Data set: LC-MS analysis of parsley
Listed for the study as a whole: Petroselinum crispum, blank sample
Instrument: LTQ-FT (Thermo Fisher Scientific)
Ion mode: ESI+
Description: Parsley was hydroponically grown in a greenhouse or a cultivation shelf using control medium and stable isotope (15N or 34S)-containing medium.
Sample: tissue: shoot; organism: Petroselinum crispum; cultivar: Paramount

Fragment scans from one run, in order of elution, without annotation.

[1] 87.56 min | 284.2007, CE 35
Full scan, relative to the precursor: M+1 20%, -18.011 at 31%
strong (>30%): 156.136 157.022 200.117 256.176
medium (5-30%): 121.980 129.981 158.011 168.016 170.079 171.156 172.029 185.070 185.995 198.200 199.087 242.229 254.111 266.112
weak (<5%): 93.980 133.986 144.057 160.067 160.999 162.061 174.091 176.106 182.013 183.078 184.077 212.165 213.116 214.148 225.239 241.094 243.222 267.227

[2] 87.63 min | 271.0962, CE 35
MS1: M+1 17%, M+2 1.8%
strong (>30%): 202.996

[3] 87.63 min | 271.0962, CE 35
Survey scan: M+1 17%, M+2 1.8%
strong (>30%): 203.006 203.996

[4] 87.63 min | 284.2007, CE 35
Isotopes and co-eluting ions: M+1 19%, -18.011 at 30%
strong (>30%): 156.978 200.038 256.127
medium (5-30%): 121.997 129.979 156.004 158.062 168.098 170.108 172.028 184.971 186.162 199.089 242.212 254.177 266.212
weak (<5%): 93.968 144.062 159.164 160.103 160.930 171.089 174.111 176.088 181.978 183.077 184.078 198.122 213.101 214.167 225.087 228.212 241.192 267.154

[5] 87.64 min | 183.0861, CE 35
strong (>30%): 146.965 164.945
medium (5-30%): 128.967 154.969
weak (<5%): 68.994 98.964 110.957 140.969 142.022 168.115

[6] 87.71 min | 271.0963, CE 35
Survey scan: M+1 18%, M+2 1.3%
strong (>30%): 203.020 204.004

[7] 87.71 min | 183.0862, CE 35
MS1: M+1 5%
strong (>30%): 147.046 165.021
medium (5-30%): 128.994 155.000
weak (<5%): 99.017 110.983 141.084 168.083

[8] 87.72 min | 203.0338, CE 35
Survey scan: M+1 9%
strong (>30%): 146.995 159.063 175.056
medium (5-30%): 131.003
weak (<5%): 118.962

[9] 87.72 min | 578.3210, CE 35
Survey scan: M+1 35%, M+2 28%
strong (>30%): 176.994 220.918 237.124 264.977 281.002 308.915 470.793
medium (5-30%): 164.981 191.068 207.079 209.009 249.183 250.974 253.046 278.748 296.888 324.924 352.792 368.804 452.705 468.413 469.154 559.412 560.384
weak (<5%): 219.076 234.858 263.132 294.891 336.818 338.688 340.930 394.918 412.437 428.962 435.284 543.006

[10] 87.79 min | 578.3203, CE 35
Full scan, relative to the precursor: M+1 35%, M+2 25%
strong (>30%): 176.941 220.927 237.046 265.012 309.004 470.870
medium (5-30%): 165.006 190.874 207.031 209.002 223.107 249.129 250.967 253.002 278.998 280.964 324.978 352.885 368.782 452.652 468.985 470.091 559.820
weak (<5%): 219.058 234.948 262.941 292.923 296.877 336.914 340.694 350.734 381.035 384.728 436.427 468.375 500.585

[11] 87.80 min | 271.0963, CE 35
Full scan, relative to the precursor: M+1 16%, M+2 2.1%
strong (>30%): 203.055 203.986

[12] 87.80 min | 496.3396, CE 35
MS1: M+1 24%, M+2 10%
strong (>30%): 184.026 478.322

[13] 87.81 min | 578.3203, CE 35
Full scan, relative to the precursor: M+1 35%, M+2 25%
strong (>30%): 176.989 220.911 236.989 238.130 264.924 308.920 471.009 471.964
medium (5-30%): 164.947 178.099 191.094 207.138 208.957 210.038 222.024 234.764 249.124 251.243 253.025 254.071 265.921 278.873 280.921 282.015 296.774 309.944 325.045 326.098 336.853 340.881 353.051 380.968 453.144 468.808 470.072 561.432

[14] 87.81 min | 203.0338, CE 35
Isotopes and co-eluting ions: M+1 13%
strong (>30%): 147.065 159.037
medium (5-30%): 131.035 174.982
weak (<5%): 95.084 119.076 133.121

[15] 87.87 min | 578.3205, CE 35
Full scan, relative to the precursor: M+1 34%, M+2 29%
strong (>30%): 176.982 220.890 237.117 264.839 308.932 470.824
medium (5-30%): 165.016 190.999 207.076 208.994 249.074 251.095 252.976 278.935 281.075 296.960 324.960 336.869 352.802 368.887 452.518 468.824 542.712 559.459
weak (<5%): 188.992 194.879 234.736 263.063 277.028 295.020 341.127 380.925 385.040 394.858 424.517 560.345

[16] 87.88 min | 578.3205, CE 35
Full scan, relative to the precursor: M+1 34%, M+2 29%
strong (>30%): 177.054 220.920 237.046 238.044 264.926 308.863 470.194 471.053 471.980
medium (5-30%): 165.020 177.982 190.885 207.124 208.937 222.011 249.106 250.108 251.147 252.192 252.913 254.051 265.985 279.048 281.016 282.073 309.834 324.886 325.868 352.375 353.035 368.792 428.765 453.842 468.655 560.509 561.387

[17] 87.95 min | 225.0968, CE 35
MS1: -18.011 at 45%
strong (>30%): 141.014 154.069 155.070 169.131 183.110 184.049 207.038
medium (5-30%): 90.944 104.998 114.897 116.937 119.066 127.970 129.029 131.065 142.016 143.070 147.060 153.040 165.094 167.070 171.079 181.016 182.157 189.128 195.147 196.153 197.055 209.037
weak (<5%): 78.991 93.011 144.969 151.172 157.145 158.995 179.072

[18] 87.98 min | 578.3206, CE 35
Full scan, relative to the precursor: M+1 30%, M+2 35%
strong (>30%): 287.259 312.288 341.242 410.190 439.336
medium (5-30%): 176.925 179.041 210.982 221.213 237.277 238.126 239.056 249.087 252.968 254.998 264.853 265.821 266.994 269.225 283.016 310.905 326.979 339.222 354.810 392.278 446.419 463.818 470.865 472.968 482.169 522.447 562.210 563.341
weak (<5%): 281.163 338.300 520.468

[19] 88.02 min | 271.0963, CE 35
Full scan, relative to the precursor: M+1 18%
strong (>30%): 202.989

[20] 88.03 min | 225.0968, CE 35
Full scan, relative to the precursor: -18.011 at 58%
strong (>30%): 140.969 155.046 168.952 183.036 183.920 206.999
medium (5-30%): 90.988 104.922 115.026 116.963 129.088 130.954 143.080 147.134 153.105 154.036 165.064 167.076 179.144 181.118 182.024 189.097 195.138 196.148 197.114 208.229 209.098
weak (<5%): 94.971 127.990 132.994 137.164 151.044 162.961 169.802 191.026 210.165

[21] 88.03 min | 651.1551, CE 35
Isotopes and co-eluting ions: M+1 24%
strong (>30%): 271.043 519.151
medium (5-30%): 433.144
weak (<5%): 403.108 475.094 501.170 565.125

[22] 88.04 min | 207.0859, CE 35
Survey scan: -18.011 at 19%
strong (>30%): 128.891 133.049 146.968 151.078 176.085 188.933
medium (5-30%): 68.982 83.075 88.978 110.884 145.038 148.972 165.152 175.033 177.026 179.124 191.969
weak (<5%): 98.988 100.908 107.079 137.109 161.197

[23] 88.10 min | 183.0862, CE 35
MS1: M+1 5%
strong (>30%): 146.965 164.920
medium (5-30%): 128.978
weak (<5%): 68.959 98.973 110.967

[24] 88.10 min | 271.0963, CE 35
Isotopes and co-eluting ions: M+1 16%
strong (>30%): 202.969

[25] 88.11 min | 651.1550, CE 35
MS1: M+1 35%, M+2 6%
strong (>30%): 271.023 519.138
medium (5-30%): 433.130
weak (<5%): 475.240 501.105 565.178 632.616

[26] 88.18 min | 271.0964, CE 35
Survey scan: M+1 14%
strong (>30%): 202.991

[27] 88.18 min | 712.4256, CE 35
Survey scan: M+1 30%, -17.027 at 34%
strong (>30%): 515.349
medium (5-30%): 283.200 307.163 532.660 533.313 694.234 694.984
weak (<5%): 564.138 599.672 600.699 653.359

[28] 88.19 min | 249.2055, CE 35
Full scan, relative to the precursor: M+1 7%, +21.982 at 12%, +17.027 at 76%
strong (>30%): 172.981
medium (5-30%): 100.960 114.930 116.865 122.956 174.893 216.229 231.073
weak (<5%): 105.969 122.016 137.023 171.037 188.991 247.229

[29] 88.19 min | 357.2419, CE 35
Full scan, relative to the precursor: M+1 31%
strong (>30%): 191.119 257.245 259.070 273.151 339.349
medium (5-30%): 149.052 151.059 161.036 175.010 177.141 187.138 189.181 199.022 203.003 205.147 207.249 221.133 239.144 241.188 275.220 283.106 287.035 301.239
weak (<5%): 109.050 121.060 152.958 163.105 188.243 192.194 201.069 225.059 233.150 256.239 269.074 321.389 325.167

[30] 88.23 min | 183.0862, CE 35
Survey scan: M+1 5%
strong (>30%): 146.960 164.956
medium (5-30%): 128.905
weak (<5%): 68.927 99.026 110.994

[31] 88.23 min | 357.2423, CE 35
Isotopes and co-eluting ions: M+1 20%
strong (>30%): 191.112 257.131 259.029 273.224 339.306
medium (5-30%): 149.145 151.062 161.094 175.030 177.100 203.075 205.137 207.172 219.169 221.148 233.108 239.164 241.227 283.241 301.085 325.227
weak (<5%): 135.123 152.985 173.156 187.187 189.026 200.931 215.095 229.155 243.122 244.749 247.211 287.027 299.318 321.311 329.288

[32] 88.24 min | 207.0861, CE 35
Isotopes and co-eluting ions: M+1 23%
strong (>30%): 128.963 133.066 151.008 176.153 189.036
medium (5-30%): 69.002 88.951 111.027 145.033 147.009 160.992 177.113 179.073 191.991
weak (<5%): 82.932 100.961 123.044 163.148 165.126 175.084

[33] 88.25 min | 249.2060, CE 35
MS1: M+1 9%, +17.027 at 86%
strong (>30%): 114.958 173.109
medium (5-30%): 100.889 116.907 174.900 188.980 216.175 230.963
weak (<5%): 105.042 122.099 123.026 132.997 206.958 220.966

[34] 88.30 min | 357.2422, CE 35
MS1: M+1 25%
strong (>30%): 191.033 257.264 259.060 273.173 339.290
medium (5-30%): 149.088 151.081 153.123 161.008 175.179 177.085 187.064 189.196 203.088 205.050 207.136 219.156 221.090 239.159 241.153 283.195 301.310
weak (<5%): 108.991 120.957 134.961 173.049 201.198 217.175 229.252 233.088 247.221 275.219 314.733 321.285 325.312 329.371

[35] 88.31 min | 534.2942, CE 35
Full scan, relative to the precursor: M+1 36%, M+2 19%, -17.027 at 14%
strong (>30%): 237.091 280.943 426.800
medium (5-30%): 165.031 177.057 207.084 208.873 220.982 252.966 265.068 296.921 308.880 324.964 368.782 384.737 408.801 424.954 498.895 516.525
weak (<5%): 191.087 234.974 249.121 251.133 340.826 380.727 424.318 498.099 515.463

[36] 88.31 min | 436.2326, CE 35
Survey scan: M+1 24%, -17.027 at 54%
strong (>30%): 417.162 418.366 419.090
medium (5-30%): 169.053 222.917 224.973 231.170 255.033 274.874 310.073 333.321 376.419 390.341 392.276 400.411 401.362
weak (<5%): 122.910 127.133 201.167 218.140 239.116 252.115 305.249 309.264 315.309 328.244 334.948 336.179 348.119 350.829 352.290 360.790 395.200 399.293 404.277 433.028

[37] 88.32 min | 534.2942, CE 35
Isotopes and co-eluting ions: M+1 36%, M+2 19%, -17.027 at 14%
strong (>30%): 208.951 237.031 238.054 281.993 425.998 427.179 428.091
medium (5-30%): 165.021 165.990 177.110 190.973 207.009 208.153 209.985 221.152 222.009 253.260 253.999 254.852 265.023 266.094 281.216 296.829 297.748 309.134 310.060 325.268 326.053 370.041 385.715 410.252 424.916 457.709 499.467 516.466 517.317

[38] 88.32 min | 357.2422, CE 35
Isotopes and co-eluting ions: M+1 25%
strong (>30%): 191.068 192.128 242.182 258.218 259.177 260.194 274.204 339.693
medium (5-30%): 106.093 135.065 149.000 150.135 151.086 151.963 161.088 173.020 176.192 178.057 187.221 202.084 204.090 205.021 206.116 207.048 220.145 220.951 222.081 234.151 240.183 241.227 273.007 284.069 298.746 302.143 322.719 327.083

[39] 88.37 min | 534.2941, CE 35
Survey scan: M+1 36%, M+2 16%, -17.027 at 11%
strong (>30%): 208.931 237.006 280.933 426.917
medium (5-30%): 165.054 176.982 207.093 220.953 253.025 264.932 296.833 308.947 324.990 368.750 408.900 424.357 424.961 426.227 498.463 515.677 516.740
weak (<5%): 162.998 191.093 234.830 249.061 251.066 294.899 336.774 340.900 382.768 385.015 412.754 499.143

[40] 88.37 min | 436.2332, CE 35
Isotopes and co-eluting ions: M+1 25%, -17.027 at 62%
strong (>30%): 401.077 418.668
medium (5-30%): 417.512 419.303
weak (<5%): 231.169 270.777 332.288 346.212 347.426 375.341
